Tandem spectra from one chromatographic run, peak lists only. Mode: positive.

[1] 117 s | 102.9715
{"peak_list": [[84.9297,0.032],[84.9603,1.000],[86.9322,0.048],[91.0484,0.044],[97.0312,0.170],[102.9715,0.120]]}

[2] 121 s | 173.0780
{"peak_list": [[84.9609,1.000],[98.1024,0.090],[98.9856,0.121],[102.9715,0.112],[119.0888,0.114],[122.0209,0.094],[125.9906,0.231],[143.9987,0.157],[148.9780,0.094],[151.9827,0.081],[154.9461,0.195],[155.9356,0.117],[162.0043,0.110],[173.0789,0.231]]}

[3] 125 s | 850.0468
{"peak_list": [[227.9233,0.120],[228.9092,0.090],[230.9221,0.059],[232.9228,0.060],[245.9369,0.139],[248.9129,0.083],[543.9014,0.045],[675.9904,0.098],[676.9844,0.071],[695.9923,0.046],[715.7779,0.045],[808.0009,1.000],[808.9985,0.239],[850.0506,0.165]]}

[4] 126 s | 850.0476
{"peak_list": [[173.9933,0.043],[227.9243,0.051],[233.9765,0.061],[245.9354,0.060],[427.0183,0.043],[438.4724,0.043],[470.7827,0.039],[543.9531,0.036],[635.9849,0.042],[656.0018,0.054],[808.0023,1.000],[809.0013,0.383],[810.0051,0.073],[850.0573,0.228]]}

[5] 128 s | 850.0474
{"peak_list": [[319.9260,0.036],[350.8585,0.045],[391.9414,0.051],[411.9479,0.059],[431.9418,0.038],[563.9677,0.090],[607.3472,0.041],[675.9766,0.056],[694.0023,0.035],[752.0062,0.040],[808.0038,1.000],[809.0138,0.178],[810.0052,0.038],[850.0361,0.151]]}

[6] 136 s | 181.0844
{"peak_list": [[84.9598,0.313],[94.9799,0.215],[97.9693,0.411],[113.9654,0.164],[123.0385,0.127],[136.9372,0.160],[141.9581,0.542],[148.9805,0.175],[153.0146,0.156],[153.9594,0.255],[157.9811,0.127],[159.9704,0.702],[163.9422,1.000],[181.0844,0.658]]}

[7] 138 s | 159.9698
{"peak_list": [[97.1041,0.174],[97.9704,1.000],[99.0428,0.137],[102.9694,0.174],[113.9566,0.144],[118.9440,0.226],[123.0805,0.133],[131.9766,0.296],[138.9943,0.163],[141.9574,0.822],[142.9669,0.152],[145.0893,0.226],[146.9617,0.389],[159.9691,0.789]]}

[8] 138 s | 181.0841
{"peak_list": [[97.9719,0.218],[113.9668,0.199],[118.9436,0.287],[123.0883,0.180],[124.9925,0.180],[131.9743,0.387],[139.9632,0.368],[141.9621,0.701],[144.9211,0.276],[145.9277,0.199],[159.9701,0.896],[162.9364,0.172],[164.9478,0.234],[181.0857,1.000]]}

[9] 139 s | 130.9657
{"peak_list": [[84.9601,1.000],[86.0956,0.065],[87.0445,0.045],[102.9729,0.141],[106.0328,0.051],[111.0411,0.047],[112.9925,0.062],[113.9619,0.048],[130.9635,0.053]]}

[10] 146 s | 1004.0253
{"peak_list": [[83.0213,0.102],[86.0978,0.038],[171.0937,0.041],[311.9451,0.042],[735.2000,0.049],[757.4960,0.038],[789.9921,0.044],[799.5153,0.037],[804.9523,0.047],[830.6587,0.044],[846.8375,0.040],[943.9899,1.000],[944.1882,0.038],[944.9786,0.261]]}

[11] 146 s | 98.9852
{"peak_list": [[80.9560,0.117],[84.9614,0.045],[98.9851,1.000]]}

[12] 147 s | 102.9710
{"peak_list": [[84.9592,1.000],[87.0470,0.100],[88.0230,0.159],[90.0202,0.093],[97.0312,0.091],[102.9731,0.165]]}

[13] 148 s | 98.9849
{"peak_list": [[98.9845,1.000]]}

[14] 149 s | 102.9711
{"peak_list": [[84.9602,1.000],[85.0281,0.089],[88.0232,0.347],[102.9709,0.320]]}

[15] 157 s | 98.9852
{"peak_list": [[80.9422,0.108],[82.9438,0.072],[98.9851,1.000]]}

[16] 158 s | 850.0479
{"peak_list": [[228.9046,0.043],[233.9870,0.037],[243.9436,0.051],[245.9396,0.079],[248.9188,0.057],[499.2380,0.051],[543.9650,0.038],[675.9919,0.117],[730.2960,0.038],[789.9937,0.038],[807.9999,1.000],[808.9982,0.267],[810.0406,0.064],[850.0398,0.233]]}

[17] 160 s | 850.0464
{"peak_list": [[228.9088,0.058],[248.9162,0.039],[268.9309,0.036],[319.9317,0.040],[328.9799,0.036],[337.9331,0.050],[371.9540,0.038],[500.8427,0.038],[543.9486,0.040],[557.2249,0.036],[563.9613,0.053],[808.0045,1.000],[809.0111,0.255],[850.0484,0.191]]}

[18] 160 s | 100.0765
{"peak_list": [[79.0204,0.358],[83.0158,0.081],[97.0289,0.148],[100.0775,1.000]]}

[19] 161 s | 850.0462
{"peak_list": [[175.9867,0.051],[182.0851,0.035],[227.0971,0.045],[227.9304,0.054],[246.9179,0.051],[248.9193,0.039],[319.9367,0.040],[464.8774,0.035],[675.9738,0.057],[676.9750,0.039],[753.3198,0.039],[808.0043,1.000],[808.9993,0.141],[850.0475,0.228]]}

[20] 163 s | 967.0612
{"peak_list": [[115.0377,0.138],[191.9491,0.133],[321.9253,0.152],[412.8926,0.176],[457.4290,0.291],[465.4123,0.209],[534.6274,0.148],[565.9824,0.138],[677.9623,0.209],[744.5967,0.224],[817.6227,0.162],[823.0963,0.186],[922.0173,1.000],[922.9944,0.190]]}

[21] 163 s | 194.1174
{"peak_list": [[84.9597,0.481],[130.9664,0.281],[131.0029,0.215],[135.0448,0.180],[138.0652,0.137],[148.9814,0.286],[149.0148,0.119],[153.9498,0.200],[164.9851,0.276],[166.9892,0.124],[170.9822,0.114],[174.9934,0.180],[178.0238,0.233],[194.1165,1.000]]}

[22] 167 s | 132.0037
{"peak_list": [[84.9603,1.000],[87.0411,0.057],[89.9616,0.092],[102.9733,0.032],[112.9677,0.115],[113.9662,0.060],[121.0314,0.115],[123.9424,0.080]]}

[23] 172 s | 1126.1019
{"peak_list": [[118.0668,0.056],[132.0825,0.055],[145.0813,0.040],[146.0613,0.033],[147.0988,0.041],[171.0598,0.061],[188.0710,1.000],[189.0755,0.076],[205.0988,0.869],[206.1004,0.144],[209.0779,0.068],[474.8688,0.041],[922.0131,0.331],[923.0311,0.068]]}

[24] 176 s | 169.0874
{"peak_list": [[81.0722,0.638],[99.9573,0.660],[107.9593,0.468],[110.0696,0.490],[113.0622,0.511],[120.9665,0.766],[140.9458,0.596],[142.0762,0.447],[142.1237,0.830],[149.0107,0.936],[149.9698,0.724],[150.0105,0.617],[154.9931,0.830],[157.0624,1.000]]}

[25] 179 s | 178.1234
{"peak_list": [[84.9614,0.208],[91.0528,0.119],[119.0527,0.124],[128.9510,0.172],[132.0071,0.116],[135.9463,0.102],[136.9318,0.259],[140.9903,0.102],[149.0146,0.186],[149.9939,0.170],[150.0118,0.108],[159.0397,0.151],[159.9707,0.102],[178.1233,1.000]]}

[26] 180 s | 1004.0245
{"peak_list": [[84.9619,0.127],[86.0962,0.102],[247.9313,0.117],[413.8951,0.145],[485.8578,0.111],[489.8499,0.108],[609.2967,0.120],[657.9421,0.117],[766.8966,0.099],[789.8040,0.099],[894.5366,0.102],[922.0293,0.145],[943.9901,1.000],[945.9804,0.111]]}

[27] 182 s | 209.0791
{"peak_list": [[84.9625,0.141],[97.9919,0.080],[98.9734,0.138],[105.9326,0.085],[108.0335,0.102],[123.1157,0.092],[125.9915,0.075],[149.0165,0.073],[186.9621,0.097],[186.9822,0.075],[197.9697,0.083],[198.0863,0.136],[203.0235,0.078],[209.0785,1.000]]}

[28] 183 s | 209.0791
{"peak_list": [[84.9621,0.165],[105.0347,0.070],[106.0730,0.064],[151.0389,0.060],[166.9819,0.078],[174.9890,0.064],[179.1811,0.062],[181.9461,0.058],[184.9707,0.068],[193.0332,0.076],[194.9105,0.060],[203.0051,0.062],[203.9363,0.076],[209.0787,1.000]]}

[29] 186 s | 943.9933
{"peak_list": [[146.0629,0.110],[319.7507,0.102],[363.9588,0.152],[435.7881,0.086],[447.5352,0.096],[460.9418,0.123],[512.8157,0.094],[589.6761,0.094],[624.8914,0.150],[653.3434,0.147],[683.3051,0.112],[704.7722,0.126],[940.9735,0.136],[943.9902,1.000]]}

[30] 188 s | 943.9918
{"peak_list": [[316.7609,0.120],[341.3606,0.102],[381.0445,0.142],[412.9356,0.120],[438.9146,0.127],[557.7631,0.102],[643.0413,0.102],[748.2803,0.136],[767.6036,0.120],[767.8456,0.108],[793.1608,0.108],[798.5120,0.102],[902.0304,0.120],[943.9933,1.000]]}

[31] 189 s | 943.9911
{"peak_list": [[329.8586,0.125],[334.0512,0.121],[418.0299,0.111],[422.9752,0.118],[485.8266,0.114],[541.2868,0.168],[574.9916,0.157],[585.3567,0.189],[610.8439,0.136],[668.8345,0.136],[708.2479,0.186],[760.8132,0.129],[819.8959,0.111],[943.9888,1.000]]}

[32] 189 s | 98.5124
{"peak_list": [[87.0058,1.000],[96.0089,0.379],[96.9838,0.152]]}

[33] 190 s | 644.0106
{"peak_list": [[115.0363,0.153],[214.0232,0.137],[219.9246,0.130],[225.9715,0.121],[245.0945,0.160],[392.0048,0.111],[423.7561,0.121],[472.4263,0.121],[484.0333,0.114],[512.4680,0.121],[515.9097,0.127],[576.5257,0.143],[632.0487,0.166],[644.0063,1.000]]}

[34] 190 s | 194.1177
{"peak_list": [[107.9596,0.196],[133.0842,0.156],[135.0428,0.210],[137.0553,0.131],[140.9509,0.114],[150.0182,0.142],[169.9906,0.122],[170.9831,0.136],[171.9615,0.202],[173.0540,0.162],[175.1484,0.134],[177.0156,0.136],[183.1814,0.148],[194.1163,1.000]]}

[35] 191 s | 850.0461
{"peak_list": [[80.9494,0.109],[199.0587,0.055],[227.9237,0.085],[247.9324,0.055],[249.8969,0.134],[266.9999,0.062],[431.9467,0.102],[466.0043,0.052],[655.9750,0.066],[675.9713,0.082],[807.9964,1.000],[808.9733,0.121],[809.0037,0.205],[850.0459,0.097]]}

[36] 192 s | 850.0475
{"peak_list": [[165.9504,0.032],[198.0525,0.032],[227.9329,0.073],[228.9075,0.040],[245.9296,0.042],[299.9297,0.050],[319.9369,0.054],[499.8321,0.038],[523.9460,0.034],[694.8929,0.041],[807.9973,1.000],[808.9975,0.116],[810.0127,0.042],[850.0483,0.168]]}

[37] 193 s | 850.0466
{"peak_list": [[234.9667,0.056],[236.9587,0.062],[245.9325,0.047],[246.9222,0.044],[259.9467,0.050],[388.9984,0.066],[537.2567,0.047],[568.9745,0.046],[675.9890,0.093],[730.3593,0.057],[807.8853,0.042],[807.9980,1.000],[809.0000,0.136],[850.0385,0.195]]}

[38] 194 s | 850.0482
{"peak_list": [[215.9723,0.043],[227.0878,0.039],[227.9247,0.101],[236.9588,0.055],[248.9104,0.039],[250.0809,0.046],[333.7727,0.047],[485.9132,0.040],[665.8959,0.043],[675.9761,0.058],[807.8976,0.055],[808.0023,1.000],[809.0002,0.145],[850.0463,0.288]]}

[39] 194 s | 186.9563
{"peak_list": [[105.9363,0.165],[109.0642,0.730],[123.0823,0.165],[126.0933,0.177],[128.9489,0.214],[129.0000,0.177],[142.0355,0.165],[144.9927,0.286],[152.0948,0.157],[163.9411,1.000],[175.0257,0.238],[181.1241,0.202],[181.9523,0.911],[182.1231,0.214]]}

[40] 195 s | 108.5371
{"peak_list": [[77.0015,0.053],[77.9987,0.239],[81.0713,0.153],[81.9384,0.116],[86.9586,0.083],[87.0053,0.834],[89.0117,0.153],[90.9049,0.203],[91.0561,0.193],[93.0178,0.140],[95.0116,0.163],[96.0109,1.000],[99.9496,0.106],[105.0139,0.189]]}

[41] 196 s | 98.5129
{"peak_list": [[87.0045,1.000],[88.0236,0.148],[96.0090,0.825]]}

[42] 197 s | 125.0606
{"peak_list": [[84.9393,0.071],[84.9599,1.000],[97.0627,0.099],[97.9921,0.034],[102.9718,0.162],[105.0305,0.083],[111.0409,0.119],[120.9826,0.069],[125.0606,0.067]]}

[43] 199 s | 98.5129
{"peak_list": [[77.9968,0.536],[81.0730,0.223],[86.9362,0.268],[87.0029,1.000],[96.0100,0.920]]}

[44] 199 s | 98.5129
{"peak_list": [[79.0193,0.182],[87.0045,0.376],[88.0036,0.029],[95.0190,0.075],[95.0308,0.134],[96.0094,1.000],[97.0114,0.083]]}

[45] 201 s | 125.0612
{"peak_list": [[84.9606,1.000],[90.0212,0.054],[90.9480,0.035],[98.9763,0.058],[113.0574,0.046],[113.9618,0.030],[114.9620,0.034],[125.0584,0.228]]}

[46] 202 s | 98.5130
{"peak_list": [[82.0162,0.109],[86.0059,0.131],[87.0037,0.816],[88.0227,0.100],[96.0117,1.000],[96.0765,0.047]]}

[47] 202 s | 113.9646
{"peak_list": [[79.0495,0.129],[87.0014,0.115],[89.9523,0.065],[90.9494,0.191],[96.0824,0.129],[100.0268,0.135],[100.9445,0.115],[104.9938,0.094],[108.9591,0.085],[113.9651,1.000]]}

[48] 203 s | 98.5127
{"peak_list": [[78.0002,0.891],[88.0282,0.644],[90.0232,1.000],[95.0119,0.562],[96.0095,0.534],[97.0101,0.521]]}

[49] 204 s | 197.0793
{"peak_list": [[83.0099,0.114],[90.0649,0.063],[93.0158,0.064],[98.9884,0.061],[123.0429,0.193],[128.9464,0.077],[131.9703,0.073],[134.0807,0.057],[139.0358,0.085],[155.9890,0.055],[162.1794,0.055],[175.0644,0.073],[185.0367,0.064],[197.0785,1.000]]}

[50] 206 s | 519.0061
{"peak_list": [[115.0933,0.198],[169.0974,0.190],[176.9292,0.174],[200.1408,1.000],[228.1368,0.320],[229.9247,0.259],[314.9656,0.182],[361.9588,0.182],[433.4271,0.190],[440.2315,0.308],[487.2183,0.170],[491.9876,0.186],[498.4977,0.494],[498.9828,0.320]]}

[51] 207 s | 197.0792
{"peak_list": [[83.0092,0.062],[84.9646,0.064],[97.0653,0.060],[122.9500,0.057],[123.0427,0.186],[126.9507,0.081],[128.9556,0.052],[138.0580,0.055],[139.0778,0.133],[157.9897,0.050],[169.1378,0.060],[174.9674,0.093],[187.0599,0.098],[197.0793,1.000]]}

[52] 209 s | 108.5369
{"peak_list": [[77.9993,0.153],[82.9958,0.167],[85.0034,0.049],[87.0045,1.000],[95.0116,0.122],[95.9913,0.073],[96.0120,0.293],[99.9469,0.112],[107.0221,0.115]]}

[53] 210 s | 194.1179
{"peak_list": [[84.9607,0.157],[99.0444,0.153],[108.9608,0.136],[109.9585,0.251],[115.0533,0.136],[125.9870,0.136],[131.0029,0.296],[135.0434,0.659],[139.0367,0.174],[145.0501,0.185],[154.9728,0.150],[170.9641,0.118],[171.9604,0.331],[194.1204,1.000]]}

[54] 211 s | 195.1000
{"peak_list": [[107.9613,0.078],[109.9284,0.084],[109.9589,0.074],[131.0040,0.084],[133.0422,0.072],[135.0458,0.116],[138.0665,0.167],[150.1009,0.074],[153.9525,0.108],[153.9891,0.091],[166.9868,0.078],[177.0302,0.076],[192.0136,0.072],[195.0971,1.000]]}

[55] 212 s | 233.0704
{"peak_list": [[119.0503,0.077],[129.0207,0.093],[147.0324,0.229],[165.0449,0.141],[168.9241,0.084],[172.1033,0.114],[187.0626,0.090],[192.0807,0.084],[201.0337,0.076],[203.0914,0.079],[205.0741,0.489],[219.0493,0.084],[223.0863,0.724],[233.0688,1.000]]}

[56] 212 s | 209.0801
{"peak_list": [[84.9608,0.115],[102.9707,0.124],[121.0637,0.194],[133.0273,0.112],[135.0404,0.106],[149.1198,0.365],[153.0683,0.265],[155.9754,0.112],[160.0767,0.124],[169.0424,0.121],[170.0201,0.165],[191.9733,0.135],[193.1095,0.179],[209.0763,1.000]]}

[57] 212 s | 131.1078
{"peak_list": [[82.9715,0.238],[82.9848,0.343],[84.9609,1.000],[86.0975,0.245],[88.0244,0.357],[88.9808,0.196],[90.9775,0.546],[97.0071,0.266],[99.0121,0.238],[103.9542,0.273],[104.0087,0.168],[107.9494,0.392],[121.9691,0.189],[122.0222,0.553]]}

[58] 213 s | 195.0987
{"peak_list": [[85.0115,0.088],[98.9851,0.074],[123.0144,0.108],[125.0376,0.096],[128.9882,0.066],[132.0443,0.120],[135.0444,0.212],[138.0676,0.274],[151.9641,0.078],[153.9487,0.174],[158.0301,0.078],[176.0232,0.070],[177.0314,0.070],[195.0968,1.000]]}

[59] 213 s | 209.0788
{"peak_list": [[84.9601,0.131],[117.0422,0.066],[118.0943,0.067],[123.0424,0.104],[125.9887,0.118],[131.0491,0.059],[136.1122,0.062],[149.1193,0.185],[154.0181,0.047],[165.0551,0.054],[167.9167,0.059],[174.0921,0.064],[196.9637,0.051],[209.0809,1.000]]}

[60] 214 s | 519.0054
{"peak_list": [[211.1370,0.154],[219.0465,0.162],[280.8241,0.179],[367.9121,0.175],[385.3669,0.183],[392.0243,0.213],[399.1346,0.158],[432.8338,0.171],[449.9286,0.192],[496.9097,0.167],[498.4871,0.763],[498.9950,0.171],[507.4976,1.000],[507.9858,0.225]]}

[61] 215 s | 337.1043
{"peak_list": [[99.9839,0.164],[133.9281,0.127],[143.0909,0.193],[166.0861,0.148],[171.0949,0.266],[218.0529,0.143],[247.9879,0.131],[258.9760,0.143],[282.9493,0.180],[296.0609,0.156],[296.9271,0.131],[307.0475,0.143],[317.1295,0.168],[337.1041,1.000]]}

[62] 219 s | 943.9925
{"peak_list": [[236.9503,0.109],[320.7719,0.109],[365.2086,0.112],[387.9057,0.132],[412.9543,0.112],[416.7071,0.135],[461.9120,0.159],[513.4448,0.109],[519.2919,0.106],[523.2560,0.118],[642.9271,0.118],[844.6576,0.112],[940.9850,0.156],[943.9941,1.000]]}

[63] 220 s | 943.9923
{"peak_list": [[177.0889,0.169],[375.2972,0.212],[375.9028,0.144],[423.3647,0.148],[432.6844,0.208],[492.1866,0.144],[515.8636,0.144],[520.8162,0.186],[639.0613,0.148],[697.4281,0.199],[759.7890,0.144],[818.7245,0.250],[842.3011,0.165],[943.9924,1.000]]}

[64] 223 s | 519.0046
{"peak_list": [[315.1161,0.043],[387.9626,0.036],[395.4806,0.055],[425.9123,0.039],[442.4855,0.209],[451.4878,0.216],[462.9344,0.045],[464.2514,0.037],[498.4922,1.000],[498.6965,0.085],[498.9960,0.172],[507.4954,0.920],[508.0024,0.208],[516.5008,0.074]]}

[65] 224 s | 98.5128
{"peak_list": [[77.9985,0.261],[87.0040,1.000],[93.8616,0.228],[96.0113,0.128]]}

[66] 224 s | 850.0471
{"peak_list": [[119.0876,0.049],[228.9081,0.051],[236.9590,0.066],[272.9554,0.052],[303.9898,0.053],[319.9354,0.082],[357.9522,0.053],[431.9469,0.073],[553.4307,0.054],[602.2408,0.056],[704.9352,0.066],[807.9980,1.000],[809.0038,0.160],[850.0462,0.244]]}

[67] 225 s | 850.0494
{"peak_list": [[211.0933,0.050],[245.9403,0.051],[246.9188,0.084],[258.9597,0.050],[373.2718,0.059],[523.9489,0.050],[530.2427,0.054],[539.4505,0.050],[635.2743,0.065],[723.2435,0.051],[808.0001,1.000],[809.0089,0.263],[810.0034,0.132],[850.0426,0.189]]}

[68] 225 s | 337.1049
{"peak_list": [[111.1248,0.128],[135.0430,0.100],[148.9006,0.152],[152.9637,0.146],[175.0406,0.140],[209.0398,0.137],[230.8603,0.182],[235.0100,0.112],[244.8759,0.146],[281.0434,0.115],[295.1576,0.106],[303.0083,0.131],[315.8854,0.115],[337.1053,1.000]]}

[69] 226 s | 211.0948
{"peak_list": [[83.0840,0.115],[84.9615,0.109],[102.9734,0.118],[123.0434,0.673],[140.9918,0.097],[162.0073,0.168],[165.0086,0.109],[175.0936,0.094],[183.0203,0.094],[184.1252,0.121],[191.0375,0.115],[193.1031,0.097],[194.9941,0.100],[211.0984,1.000]]}

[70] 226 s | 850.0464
{"peak_list": [[228.9069,0.074],[244.9277,0.057],[245.9348,0.084],[246.9214,0.057],[248.9207,0.051],[431.9324,0.068],[451.9758,0.053],[527.9644,0.056],[543.9711,0.078],[675.9788,0.082],[807.9005,0.052],[807.9961,1.000],[808.9988,0.102],[811.0017,0.064]]}

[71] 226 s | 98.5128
{"peak_list": [[87.0041,1.000],[96.0086,0.261]]}

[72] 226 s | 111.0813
{"peak_list": [[78.0008,0.221],[82.9988,0.161],[86.0215,0.098],[87.0054,1.000],[88.0226,0.121],[96.0109,0.543],[97.0111,0.445],[97.0327,0.167],[99.0149,0.380],[99.9513,0.108],[105.0170,0.219],[106.0170,0.117],[108.0227,0.148],[111.0811,0.696]]}

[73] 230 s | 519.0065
{"peak_list": [[170.9741,0.134],[175.0792,0.167],[203.0352,0.141],[206.9781,0.160],[207.0316,0.134],[295.0474,0.164],[305.0846,0.156],[327.9709,0.145],[337.1176,0.134],[338.9950,0.167],[442.4865,0.253],[442.9536,0.149],[498.4990,1.000],[507.4987,0.892]]}

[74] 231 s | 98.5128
{"peak_list": [[77.9998,0.199],[81.9367,0.046],[82.9971,0.157],[84.0140,0.146],[87.0048,1.000],[88.0261,0.167],[90.9419,0.057],[96.0107,0.263]]}

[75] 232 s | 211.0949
{"peak_list": [[84.9623,0.730],[111.0351,0.177],[123.0374,0.283],[125.9866,0.252],[129.9881,0.212],[132.0467,0.190],[143.9991,0.734],[144.9826,0.234],[149.0287,0.217],[166.9973,0.190],[171.0327,0.203],[190.9661,0.239],[200.1117,0.257],[211.0972,1.000]]}

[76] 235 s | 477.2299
{"peak_list": [[179.0536,0.117],[245.8984,0.093],[257.0659,0.090],[277.9620,0.124],[278.9688,0.083],[291.8642,0.083],[305.8789,0.100],[311.0087,0.086],[324.9707,0.093],[365.0092,0.090],[404.9217,0.083],[416.2611,0.095],[422.9824,0.083],[477.2297,1.000]]}

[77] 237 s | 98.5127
{"peak_list": [[77.9991,0.590],[87.0048,1.000],[96.0099,0.423]]}

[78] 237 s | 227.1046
{"peak_list": [[82.9432,0.078],[84.9603,0.159],[98.9547,0.086],[111.0427,0.112],[128.9466,0.129],[131.0011,0.080],[135.9447,0.084],[137.0631,0.112],[144.9914,0.086],[163.9439,0.120],[169.0894,0.165],[181.9738,0.096],[205.0898,0.198],[227.1045,1.000]]}

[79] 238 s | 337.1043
{"peak_list": [[132.9158,0.130],[165.0896,0.281],[167.0675,0.122],[167.1077,0.098],[168.0795,0.130],[211.0259,0.101],[245.8745,0.116],[252.0698,0.122],[278.9640,0.148],[279.0849,0.124],[298.9619,0.103],[321.1029,0.108],[335.2937,0.108],[337.1052,1.000]]}

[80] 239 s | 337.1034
{"peak_list": [[171.0142,0.110],[181.8625,0.145],[185.0499,0.110],[206.0276,0.110],[212.9559,0.126],[252.9677,0.155],[265.9598,0.119],[279.1592,0.123],[281.0313,0.132],[282.8565,0.110],[285.1202,0.168],[291.6974,0.135],[321.9841,0.113],[337.1042,1.000]]}

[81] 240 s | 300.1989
{"peak_list": [[84.9613,0.187],[102.0898,0.260],[123.1165,0.243],[136.9312,0.155],[140.9969,0.123],[184.9598,0.134],[193.1412,0.324],[202.1112,0.187],[210.9539,0.123],[238.9956,0.204],[240.0694,0.123],[253.9939,0.172],[277.9447,0.158],[300.1990,1.000]]}

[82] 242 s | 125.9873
{"peak_list": [[84.0637,0.103],[84.9608,1.000],[97.9339,0.037],[98.9783,0.058],[102.0012,0.044],[102.9726,0.139],[109.1083,0.075],[110.9749,0.062],[115.0041,0.054],[115.0426,0.070]]}

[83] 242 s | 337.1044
{"peak_list": [[100.9897,0.123],[115.9845,0.126],[131.0000,0.114],[163.0811,0.188],[167.0268,0.105],[171.0302,0.114],[191.9945,0.105],[209.0406,0.105],[214.9900,0.117],[264.9176,0.126],[276.9229,0.111],[316.8493,0.111],[335.2303,0.117],[337.1061,1.000]]}

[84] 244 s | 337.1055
{"peak_list": [[128.0594,0.140],[149.0146,0.167],[173.0101,0.122],[187.0718,0.113],[211.1015,0.140],[212.9546,0.107],[234.8616,0.208],[246.9874,0.104],[270.9854,0.107],[274.9448,0.134],[291.1626,0.107],[298.0380,0.164],[335.1691,0.158],[337.1081,1.000]]}

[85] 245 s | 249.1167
{"peak_list": [[81.9625,0.050],[114.0241,0.075],[136.0373,0.059],[155.9696,0.055],[162.9973,0.062],[163.0262,0.051],[174.0740,0.101],[188.0960,0.059],[205.0960,0.053],[215.0226,0.064],[227.1029,0.076],[228.1115,0.052],[233.0664,0.099],[249.1150,1.000]]}

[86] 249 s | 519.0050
{"peak_list": [[205.0942,0.708],[229.0659,0.764],[255.0535,0.569],[349.1074,0.597],[356.9678,0.736],[362.9395,0.653],[410.0532,0.625],[447.0490,0.556],[466.4229,0.542],[498.4648,0.681],[498.9924,0.986],[499.2808,0.986],[507.5019,1.000],[517.0109,0.694]]}

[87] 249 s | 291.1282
{"peak_list": [[87.0460,0.084],[112.9951,0.082],[139.0523,0.218],[153.0453,0.076],[161.0649,0.101],[164.0618,0.087],[188.0733,0.110],[209.0550,0.073],[225.0889,0.229],[233.0694,0.095],[239.9794,0.095],[244.1865,0.082],[269.1193,0.235],[291.1274,1.000]]}

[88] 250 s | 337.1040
{"peak_list": [[134.9396,0.156],[150.8941,0.188],[176.0287,0.220],[176.1051,0.144],[184.0949,0.144],[220.0747,0.152],[255.0889,0.196],[284.8269,0.164],[290.0245,0.156],[291.8596,0.176],[298.9280,0.184],[308.8899,0.156],[331.2174,0.260],[337.1046,1.000]]}

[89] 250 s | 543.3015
{"peak_list": [[87.0443,0.116],[89.0618,0.170],[133.0889,0.259],[155.0685,0.139],[177.1127,0.198],[386.9865,0.128],[451.5005,0.208],[498.4876,0.779],[498.9879,0.194],[507.4947,0.533],[507.9983,0.143],[519.0009,0.137],[526.4976,0.130],[543.2988,1.000]]}

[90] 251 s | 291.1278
{"peak_list": [[131.0016,0.082],[137.0539,0.104],[153.0078,0.091],[174.0732,0.086],[179.0649,0.127],[200.9838,0.089],[210.9308,0.097],[216.9980,0.086],[217.0810,0.086],[223.1194,0.104],[238.0992,0.095],[267.9006,0.089],[269.1111,0.158],[291.1295,1.000]]}

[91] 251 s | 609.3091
{"peak_list": [[130.8901,0.070],[132.0482,0.077],[233.0226,0.085],[263.9184,0.090],[295.2011,0.079],[299.1201,0.068],[336.8101,0.075],[350.8650,0.068],[358.9761,0.073],[437.4336,0.075],[497.0027,0.070],[518.9224,0.072],[537.1434,0.115],[609.3078,1.000]]}

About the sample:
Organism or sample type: Mus musculus
Acquired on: maXis 4G
Setting: germ-free
Dose: undiluted
Material: peripheral blood plasma
Extract: methanol
Project: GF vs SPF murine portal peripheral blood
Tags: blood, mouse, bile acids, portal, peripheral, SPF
